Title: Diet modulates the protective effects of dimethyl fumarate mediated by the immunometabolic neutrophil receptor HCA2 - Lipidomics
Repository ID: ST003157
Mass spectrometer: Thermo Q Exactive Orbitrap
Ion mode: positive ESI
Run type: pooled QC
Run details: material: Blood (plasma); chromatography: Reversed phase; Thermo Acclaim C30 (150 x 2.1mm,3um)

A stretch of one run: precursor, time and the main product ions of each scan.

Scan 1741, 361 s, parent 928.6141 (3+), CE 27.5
mz:214.6530 int:5; mz:288.5875 int:5; mz:307.2634 int:8; mz:309.2793 int:100; mz:310.2843 int:9;
mz:320.1736 int:5; mz:626.2307 int:6; mz:690.6915 int:7; mz:1081.0956 int:8; mz:1137.6610 int:7

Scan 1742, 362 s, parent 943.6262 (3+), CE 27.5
mz:217.4115 int:3; mz:272.0018 int:3; mz:283.1775 int:4; mz:304.8740 int:3; mz:307.2643 int:4;
mz:309.2795 int:100; mz:309.3153 int:7; mz:309.7967 int:3; mz:310.2842 int:19; mz:418.7026 int:3;
mz:746.7385 int:4

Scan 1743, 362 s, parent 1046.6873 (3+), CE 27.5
mz:227.2845 int:3; mz:231.9266 int:3; mz:283.2351 int:3; mz:309.2796 int:100; mz:309.3139 int:5;
mz:310.2819 int:17; mz:311.2901 int:4; mz:411.1194 int:4; mz:1642.6821 int:6; mz:1986.0194 int:6;
mz:1997.6017 int:5; mz:2017.4674 int:6

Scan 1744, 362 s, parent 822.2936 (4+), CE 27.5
mz:262.2789 int:4; mz:309.2797 int:100; mz:310.2837 int:17; mz:464.9230 int:4; mz:471.5327 int:5;
mz:639.4968 int:7; mz:804.5445 int:7; mz:892.7400 int:5; mz:2516.9412 int:6

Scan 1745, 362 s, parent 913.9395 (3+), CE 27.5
mz:307.2651 int:11; mz:309.2800 int:100; mz:310.2841 int:14; mz:450.4271 int:5; mz:561.1598 int:6;
mz:951.4844 int:6; mz:983.0997 int:6; mz:1376.5872 int:8; mz:2462.0237 int:8

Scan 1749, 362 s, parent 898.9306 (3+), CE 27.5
mz:190.1322 int:5; mz:285.5092 int:6; mz:307.2648 int:15; mz:309.2799 int:100; mz:310.2845 int:12;
mz:528.1214 int:7

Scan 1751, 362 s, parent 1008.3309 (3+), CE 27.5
mz:228.4772 int:11; mz:229.4042 int:11; mz:234.5834 int:13; mz:281.3063 int:13; mz:283.2638 int:49;
mz:309.2794 int:100; mz:310.2844 int:16; mz:371.5961 int:17; mz:507.7709 int:30; mz:582.8583 int:18;
mz:792.6008 int:21; mz:1005.4654 int:20; mz:1599.7754 int:20

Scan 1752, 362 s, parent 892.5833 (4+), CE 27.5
mz:283.2644 int:13; mz:297.4166 int:10; mz:309.2799 int:100; mz:310.2832 int:24; mz:393.8819 int:9;
mz:507.2237 int:10; mz:593.0625 int:11; mz:1111.0142 int:14; mz:1434.9034 int:14; mz:3178.5078 int:18

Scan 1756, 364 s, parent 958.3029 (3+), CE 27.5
mz:210.2557 int:3; mz:239.1479 int:3; mz:309.2793 int:100; mz:309.3148 int:5; mz:310.2819 int:16;
mz:327.2005 int:3; mz:367.9967 int:3; mz:507.4904 int:4; mz:1138.2899 int:4; mz:2254.4785 int:4;
mz:2302.6912 int:5; mz:2625.9199 int:5; mz:2821.2490 int:5; mz:2822.2859 int:6

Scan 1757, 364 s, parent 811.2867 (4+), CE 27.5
mz:309.2794 int:100; mz:310.2836 int:14; mz:405.5099 int:4; mz:415.2585 int:4; mz:530.5049 int:4;
mz:926.4600 int:4; mz:967.8606 int:4; mz:2190.6143 int:5; mz:2405.9231 int:8; mz:2929.7126 int:6

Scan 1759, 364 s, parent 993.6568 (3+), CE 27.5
mz:226.6931 int:13; mz:283.2640 int:54; mz:309.2801 int:100; mz:310.2829 int:23; mz:323.2762 int:12;
mz:1392.8615 int:15

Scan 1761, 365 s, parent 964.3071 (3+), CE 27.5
mz:244.5544 int:12; mz:247.5467 int:12; mz:259.0012 int:12; mz:271.8215 int:14; mz:283.2642 int:69;
mz:309.2800 int:100; mz:310.2820 int:20; mz:516.7368 int:16; mz:635.4438 int:16; mz:2243.2505 int:22
